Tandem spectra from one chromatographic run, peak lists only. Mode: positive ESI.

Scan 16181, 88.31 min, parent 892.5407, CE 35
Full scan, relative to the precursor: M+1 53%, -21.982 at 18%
251.2915 [7]
310.9962 [8]
353.0254 [5]
373.2974 [22]
375.1371 [6]
399.4668 [18]
480.0748 [6]
547.4157 [13]
567.4904 [4]
593.2559 [7]
602.8518 [5]
681.3248 [3]
818.1967 [8]
831.4484 [4]
857.2731 [8]
858.5994 [12]
875.1356 [100]
875.7418 [20]

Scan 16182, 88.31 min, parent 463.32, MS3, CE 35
155.0891 [14]
178.2535 [3]
248.2132 [6]
262.1098 [4]
266.2424 [27]
287.6110 [3]
308.1017 [4]
340.6656 [6]
363.0303 [4]
402.2069 [2]
418.9915 [10]
420.2492 [100]
445.5652 [10]
446.4061 [2]

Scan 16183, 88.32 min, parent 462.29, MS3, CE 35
265.5819 [23]
279.1868 [19]
303.6182 [8]
308.2426 [9]
348.9822 [16]
365.3260 [57]
418.9499 [100]
419.6811 [29]
432.7047 [23]
444.4677 [30]

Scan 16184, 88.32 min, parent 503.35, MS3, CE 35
444.3024 [100]

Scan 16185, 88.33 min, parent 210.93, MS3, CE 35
98.9065 [16]
154.9440 [100]

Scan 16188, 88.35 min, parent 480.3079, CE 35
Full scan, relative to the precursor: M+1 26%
339.3276 [31]
419.0263 [3]
420.2825 [7]
462.4289 [58]
463.2709 [100]

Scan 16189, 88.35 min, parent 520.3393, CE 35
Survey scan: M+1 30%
183.9987 [16]
185.0283 [3]
475.1617 [2]
502.4333 [22]
503.5044 [100]

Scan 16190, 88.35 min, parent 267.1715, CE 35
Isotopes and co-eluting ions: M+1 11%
154.9090 [27]
210.9953 [100]
249.2366 [7]

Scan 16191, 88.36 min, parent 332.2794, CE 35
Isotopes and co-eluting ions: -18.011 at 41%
148.9018 [56]
173.1848 [21]
253.1779 [8]
254.1685 [13]
254.9841 [15]
283.1521 [41]
289.9126 [10]
314.0432 [91]
315.0152 [100]

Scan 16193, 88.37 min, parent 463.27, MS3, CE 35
149.0618 [2]
265.0524 [6]
266.2014 [14]
280.6041 [4]
308.1574 [4]
309.3170 [41]
364.3780 [2]
402.0681 [3]
419.2194 [20]
420.1435 [100]
420.7647 [5]
433.7715 [4]
434.4804 [3]
445.2917 [14]

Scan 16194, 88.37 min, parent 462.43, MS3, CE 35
138.9814 [3]
154.9958 [6]
173.1176 [4]
180.4485 [5]
210.2788 [3]
247.3383 [4]
265.3404 [18]
292.6092 [3]
308.2841 [26]
309.4041 [6]
334.9808 [2]
339.6404 [2]
364.8427 [6]
365.4849 [8]
376.1888 [8]
419.1818 [100]
433.0944 [6]
444.3815 [3]

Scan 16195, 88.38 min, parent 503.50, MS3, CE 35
129.5386 [5]
182.1434 [12]
202.2944 [4]
443.6386 [26]
444.3914 [100]

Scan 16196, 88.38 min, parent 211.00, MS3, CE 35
98.8759 [30]
154.8475 [100]

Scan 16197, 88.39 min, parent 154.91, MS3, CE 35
98.9059 [100]
137.1365 [99]

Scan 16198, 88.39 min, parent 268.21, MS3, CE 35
212.0679 [100]
252.0883 [6]

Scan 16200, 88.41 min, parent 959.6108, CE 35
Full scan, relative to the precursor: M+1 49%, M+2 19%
339.3626 [23]
462.3562 [23]
480.1805 [100]
567.4564 [18]

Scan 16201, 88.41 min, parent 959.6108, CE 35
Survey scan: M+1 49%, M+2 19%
420.2334 [8]
463.4653 [5]
480.1807 [100]
481.0867 [20]
481.7886 [4]
550.1802 [6]
619.7008 [12]
622.3706 [13]
653.1945 [13]
691.5741 [6]
760.3373 [6]
903.1741 [8]

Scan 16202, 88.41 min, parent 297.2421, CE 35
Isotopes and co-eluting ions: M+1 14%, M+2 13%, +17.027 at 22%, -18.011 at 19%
139.0528 [3]
161.2085 [2]
183.0093 [4]
197.1089 [7]
207.0696 [3]
211.0342 [3]
213.1898 [4]
221.2292 [4]
224.9844 [3]
233.2404 [4]
237.1695 [4]
239.1084 [14]
243.1953 [4]
261.1987 [6]
279.3068 [100]

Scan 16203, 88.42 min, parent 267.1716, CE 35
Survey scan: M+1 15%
98.9003 [7]
154.9158 [24]
210.9280 [100]
249.1602 [3]

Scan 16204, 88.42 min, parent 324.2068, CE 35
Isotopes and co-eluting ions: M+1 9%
212.1093 [5]
268.2170 [100]

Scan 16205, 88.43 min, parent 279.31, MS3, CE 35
84.9076 [18]
95.0697 [15]
96.8178 [13]
112.4781 [24]
130.8971 [19]
154.8619 [13]
161.1508 [20]
164.9307 [55]
166.9597 [23]
172.8232 [24]
181.0583 [21]
187.2193 [57]
203.0877 [16]
211.5410 [16]
221.2257 [46]
237.5429 [12]
243.1574 [100]
261.2355 [35]

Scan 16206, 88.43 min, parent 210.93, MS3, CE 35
98.9572 [16]
154.0084 [9]
154.8897 [100]

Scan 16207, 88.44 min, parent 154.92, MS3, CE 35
98.8274 [100]

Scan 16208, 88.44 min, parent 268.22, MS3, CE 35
183.8627 [3]
212.1386 [100]
252.0838 [8]

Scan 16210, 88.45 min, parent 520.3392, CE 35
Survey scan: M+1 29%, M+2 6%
184.0386 [13]
502.5211 [100]

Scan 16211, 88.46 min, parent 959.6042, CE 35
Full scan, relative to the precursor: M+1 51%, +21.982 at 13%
339.3472 [56]
462.6240 [18]
480.1356 [100]

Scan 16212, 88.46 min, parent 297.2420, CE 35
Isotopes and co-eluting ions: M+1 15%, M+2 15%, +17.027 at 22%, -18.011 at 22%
138.9158 [5]
165.0013 [4]
197.2088 [5]
199.0466 [4]
209.2182 [3]
211.1585 [3]
217.2145 [2]
221.1353 [4]
225.0653 [2]
233.2004 [5]
237.1518 [9]
239.1546 [9]
241.0782 [4]
261.1786 [4]
279.2417 [100]

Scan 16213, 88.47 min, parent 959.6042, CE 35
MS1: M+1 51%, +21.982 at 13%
480.4091 [47]
481.5710 [23]
645.1498 [14]
685.3254 [100]
770.5435 [21]
772.5997 [29]

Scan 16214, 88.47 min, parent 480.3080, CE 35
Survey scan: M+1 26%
245.0431 [2]
264.2702 [4]
339.3603 [6]
340.6959 [14]
352.0399 [3]
462.2769 [4]
463.1889 [5]
464.3261 [100]
465.3424 [6]

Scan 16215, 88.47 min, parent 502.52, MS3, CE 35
165.1398 [5]
181.0780 [2]
189.1407 [3]
263.4865 [3]
307.5338 [2]
443.2812 [100]

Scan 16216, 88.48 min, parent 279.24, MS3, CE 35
97.1851 [10]
99.0886 [7]
137.0074 [39]
145.1703 [8]
146.8674 [12]
148.9734 [13]
163.3056 [8]
164.8580 [10]
168.6819 [10]
181.1283 [14]
193.1211 [10]
203.0366 [15]
211.0077 [16]
219.2136 [10]
221.1786 [100]
237.1974 [22]
243.2187 [21]
261.1845 [71]

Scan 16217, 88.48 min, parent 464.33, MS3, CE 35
166.0259 [3]
180.9283 [3]
265.1173 [5]
269.4171 [2]
281.5249 [4]
308.2518 [5]
341.4645 [3]
365.0565 [3]
405.2560 [100]
421.2321 [7]
446.3639 [4]

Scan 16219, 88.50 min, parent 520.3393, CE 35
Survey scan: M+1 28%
184.0939 [16]
502.4068 [100]

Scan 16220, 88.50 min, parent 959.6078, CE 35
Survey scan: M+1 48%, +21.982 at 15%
462.1378 [25]
480.3511 [100]
834.7797 [12]
908.6752 [36]

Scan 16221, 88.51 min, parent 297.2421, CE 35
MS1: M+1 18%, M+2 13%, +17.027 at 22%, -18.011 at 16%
109.0929 [3]
182.9276 [3]
197.0455 [7]
199.1470 [3]
203.2027 [2]
211.1484 [5]
213.1515 [3]
225.2454 [3]
233.2429 [4]
237.1440 [3]
239.2036 [13]
243.1137 [6]
251.1888 [3]
255.2697 [4]
261.2378 [5]
279.2190 [100]

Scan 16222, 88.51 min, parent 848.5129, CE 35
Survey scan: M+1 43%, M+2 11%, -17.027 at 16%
249.3113 [3]
270.9619 [3]
313.1487 [3]
327.1687 [2]
339.1734 [5]
357.2927 [3]
366.9479 [4]
371.0489 [6]
373.0736 [4]
460.6566 [3]
462.2265 [7]
593.3292 [2]
621.3849 [3]
682.9785 [3]
690.7120 [5]
725.1160 [3]
727.2998 [4]
831.3494 [100]

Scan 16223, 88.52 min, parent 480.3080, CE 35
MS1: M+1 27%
184.0716 [13]
240.1913 [3]
339.3159 [4]
340.2933 [4]
341.3190 [12]
462.0263 [3]
463.2171 [10]
464.4411 [100]

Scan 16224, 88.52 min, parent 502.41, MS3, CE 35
163.0332 [3]
180.6169 [4]
330.4179 [2]
443.3252 [100]

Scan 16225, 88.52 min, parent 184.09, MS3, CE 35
60.0347 [16]
86.0003 [100]
125.0179 [25]

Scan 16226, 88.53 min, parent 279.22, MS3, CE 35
94.9711 [12]
127.0577 [24]
134.8908 [13]
149.0589 [12]
159.0079 [12]
165.1810 [11]
169.2726 [9]
175.1926 [11]
183.2074 [22]
184.7930 [11]
197.1288 [11]
203.1170 [32]
221.1990 [44]
237.2968 [8]
243.2512 [22]
251.3394 [15]
261.3375 [100]
262.0168 [9]

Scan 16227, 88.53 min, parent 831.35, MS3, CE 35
219.1639 [25]
255.3771 [33]
308.8984 [13]
311.0867 [11]
390.0538 [10]
397.2480 [19]
454.3354 [100]
533.2607 [26]
639.5116 [69]
727.6232 [18]

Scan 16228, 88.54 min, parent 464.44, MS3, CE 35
150.8009 [4]
162.8510 [5]
269.2841 [6]
405.3132 [100]
421.0790 [8]
446.0563 [2]

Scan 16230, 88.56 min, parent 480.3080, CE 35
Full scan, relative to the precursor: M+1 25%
339.3948 [60]
419.2159 [7]
462.2825 [100]

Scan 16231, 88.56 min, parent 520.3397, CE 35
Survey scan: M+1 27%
184.0572 [17]
502.4982 [100]

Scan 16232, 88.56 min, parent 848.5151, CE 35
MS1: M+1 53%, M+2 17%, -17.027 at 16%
313.2267 [13]
373.3870 [8]
417.2300 [36]
458.1281 [7]
592.8735 [16]
637.4269 [12]
725.4763 [37]
787.4263 [22]
831.3781 [100]

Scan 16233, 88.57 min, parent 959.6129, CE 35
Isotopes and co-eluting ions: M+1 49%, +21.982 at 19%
308.3758 [9]
462.2183 [14]
479.4292 [20]
480.4421 [100]
516.9565 [14]
794.6943 [10]
833.2817 [21]
873.3218 [25]
877.4123 [25]

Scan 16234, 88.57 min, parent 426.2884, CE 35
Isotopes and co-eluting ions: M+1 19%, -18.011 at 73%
199.1596 [18]
307.7052 [18]
357.0275 [18]
377.2368 [11]
380.0755 [8]
384.9008 [8]
389.8071 [9]
391.4023 [16]
394.9608 [20]
408.1384 [100]
409.3567 [23]

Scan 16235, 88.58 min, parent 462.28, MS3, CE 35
149.0357 [3]
253.4128 [4]
265.2529 [33]
419.0901 [100]

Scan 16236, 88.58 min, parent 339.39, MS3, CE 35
106.2866 [12]
109.3226 [11]
120.9474 [53]
124.9352 [26]
135.0307 [59]
139.2585 [13]
149.0392 [25]
162.9025 [22]
165.1901 [24]
166.8950 [11]
176.9663 [23]
191.0824 [16]
201.2437 [11]
218.9216 [11]
247.2490 [28]
259.4951 [20]
263.4484 [11]
265.2881 [100]

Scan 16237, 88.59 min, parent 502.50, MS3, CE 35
263.2312 [4]
307.3232 [3]
319.3752 [3]
443.2478 [100]

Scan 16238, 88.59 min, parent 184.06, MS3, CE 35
51.0283 [29]
71.0652 [13]
86.0169 [100]
124.9135 [25]

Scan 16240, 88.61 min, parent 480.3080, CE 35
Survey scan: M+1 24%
419.1840 [7]
462.2272 [100]

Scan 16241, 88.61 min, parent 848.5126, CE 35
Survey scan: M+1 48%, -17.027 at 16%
265.1187 [6]
311.2285 [4]
330.8998 [3]
373.1001 [7]
397.2623 [3]
425.4361 [3]
440.9809 [3]
446.7425 [3]
489.0963 [4]
551.3151 [3]
637.2548 [2]
639.8189 [2]
727.3709 [8]
787.1999 [3]
812.3463 [8]
813.4606 [2]
831.3161 [100]

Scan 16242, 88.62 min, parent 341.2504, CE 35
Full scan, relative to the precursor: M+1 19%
135.0649 [2]
157.1393 [2]
247.2723 [6]
323.2788 [100]

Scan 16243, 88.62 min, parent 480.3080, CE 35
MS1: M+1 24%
183.9906 [18]
285.2220 [2]
438.7635 [2]
440.8357 [4]
463.7873 [31]
464.4938 [100]

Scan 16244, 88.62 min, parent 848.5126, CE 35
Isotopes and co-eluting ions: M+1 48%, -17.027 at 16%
249.8882 [7]
262.9989 [7]
267.2158 [10]
308.9625 [6]
311.3724 [11]
355.2115 [4]
357.9703 [6]
373.2337 [20]
440.9749 [5]
503.3859 [3]
593.2563 [6]
700.4673 [4]
727.8045 [16]
743.5740 [15]
744.2866 [8]
788.3666 [6]
831.2225 [96]
832.3875 [100]

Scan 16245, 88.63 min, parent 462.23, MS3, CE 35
231.1125 [2]
265.2086 [18]
308.5299 [3]
339.4428 [5]
349.0077 [3]
362.7445 [8]
417.6343 [5]
419.1732 [100]
444.5378 [9]

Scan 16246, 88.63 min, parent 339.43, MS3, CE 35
135.1120 [100]
165.2870 [72]
201.4114 [16]
223.0885 [19]
247.4910 [18]

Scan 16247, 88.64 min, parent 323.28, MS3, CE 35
106.9904 [12]
116.8874 [19]
144.8708 [10]
168.9926 [52]
178.9610 [9]
183.0982 [55]
197.1240 [45]
205.3097 [23]
211.3479 [12]
245.2425 [10]
247.3566 [28]
251.3007 [15]
264.4874 [23]
277.3968 [13]
281.1591 [16]
287.3466 [28]
302.9323 [8]
305.3156 [100]

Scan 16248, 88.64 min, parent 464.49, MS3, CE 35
405.3972 [100]

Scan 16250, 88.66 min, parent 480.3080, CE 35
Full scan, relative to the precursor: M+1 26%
339.4191 [57]
419.0593 [10]
462.2313 [100]
462.8994 [2]

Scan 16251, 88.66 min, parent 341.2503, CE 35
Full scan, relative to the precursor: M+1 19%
305.3428 [4]
323.2584 [100]

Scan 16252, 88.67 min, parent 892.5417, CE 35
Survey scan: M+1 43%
311.3853 [4]
330.8444 [3]
373.0994 [13]
441.4668 [3]
636.3717 [4]
771.3486 [8]
787.4615 [4]
875.4125 [100]

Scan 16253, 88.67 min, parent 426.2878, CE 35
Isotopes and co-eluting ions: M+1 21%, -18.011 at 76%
220.9589 [18]
263.0941 [28]
265.2824 [42]
300.3644 [12]
332.2798 [16]
357.1136 [26]
364.2329 [19]
379.7710 [25]
390.4221 [100]
391.3909 [16]
408.1035 [7]
409.3624 [47]

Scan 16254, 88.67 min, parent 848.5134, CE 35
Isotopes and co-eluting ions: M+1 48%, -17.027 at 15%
264.8084 [20]
374.2935 [16]
415.3023 [8]
418.3023 [7]
512.4729 [4]
547.2314 [11]
549.3682 [8]
575.5162 [12]
593.2601 [5]
637.5535 [9]
728.4705 [19]
831.3009 [100]
832.4526 [43]

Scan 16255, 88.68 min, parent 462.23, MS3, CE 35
247.4572 [12]
265.2473 [12]
308.4991 [27]
363.0620 [3]
382.8656 [9]
419.2415 [100]
444.6155 [9]

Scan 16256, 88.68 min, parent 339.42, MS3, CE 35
112.7196 [23]
121.1590 [44]
125.0647 [29]
134.9766 [11]
138.9836 [10]
149.2105 [100]
163.0682 [22]
181.1079 [29]
195.3057 [17]
223.3472 [33]
231.0551 [20]
247.2580 [21]
265.3499 [65]

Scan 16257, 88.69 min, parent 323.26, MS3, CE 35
95.1225 [12]
125.1490 [13]
131.1246 [15]
150.9983 [12]
168.9863 [50]
171.0013 [9]
177.1574 [10]
183.1583 [100]
185.0532 [9]
197.1036 [81]
211.2429 [24]
245.1162 [29]
247.2592 [88]
285.1649 [14]
287.3917 [13]
295.4441 [11]
303.6288 [17]
305.2145 [87]

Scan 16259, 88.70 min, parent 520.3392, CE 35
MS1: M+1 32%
184.0281 [19]
185.2363 [6]
502.4352 [16]
503.5327 [100]

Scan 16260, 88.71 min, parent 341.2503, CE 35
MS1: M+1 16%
187.0912 [2]
247.2162 [3]
305.2439 [3]
323.2831 [100]

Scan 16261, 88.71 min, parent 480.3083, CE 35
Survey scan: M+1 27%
251.3142 [5]
312.1124 [2]
339.2365 [5]
340.3980 [50]
414.4566 [2]
420.3579 [4]
442.7657 [2]
463.2272 [100]

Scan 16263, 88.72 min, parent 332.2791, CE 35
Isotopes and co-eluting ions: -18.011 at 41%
156.1810 [32]
161.0356 [60]
163.0195 [48]
169.1785 [10]
182.8494 [58]
187.0863 [60]
211.2563 [20]
243.2711 [24]
270.0480 [18]
279.2864 [100]
297.3421 [76]
300.8498 [77]
314.1563 [95]
315.0945 [65]

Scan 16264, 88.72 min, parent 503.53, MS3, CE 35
150.0774 [19]
180.8293 [7]
199.6087 [6]
240.2661 [5]
245.3219 [28]
443.4418 [24]
444.4281 [100]

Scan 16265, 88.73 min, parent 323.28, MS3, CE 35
125.1274 [15]
135.1432 [13]
145.3319 [14]
161.1487 [10]
165.2228 [18]
169.0507 [48]
177.2124 [11]
179.2007 [18]
183.1106 [50]
197.1861 [32]
209.2727 [10]
215.0377 [12]
245.3163 [22]
247.3277 [19]
265.5047 [10]
287.3412 [9]
295.2592 [14]
305.2394 [100]

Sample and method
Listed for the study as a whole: food metagenome, blank sample
Acquired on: LTQ-FT (Thermo Fisher Scientific)
Sample: organism: food metagenome; food: Liquid milk
Data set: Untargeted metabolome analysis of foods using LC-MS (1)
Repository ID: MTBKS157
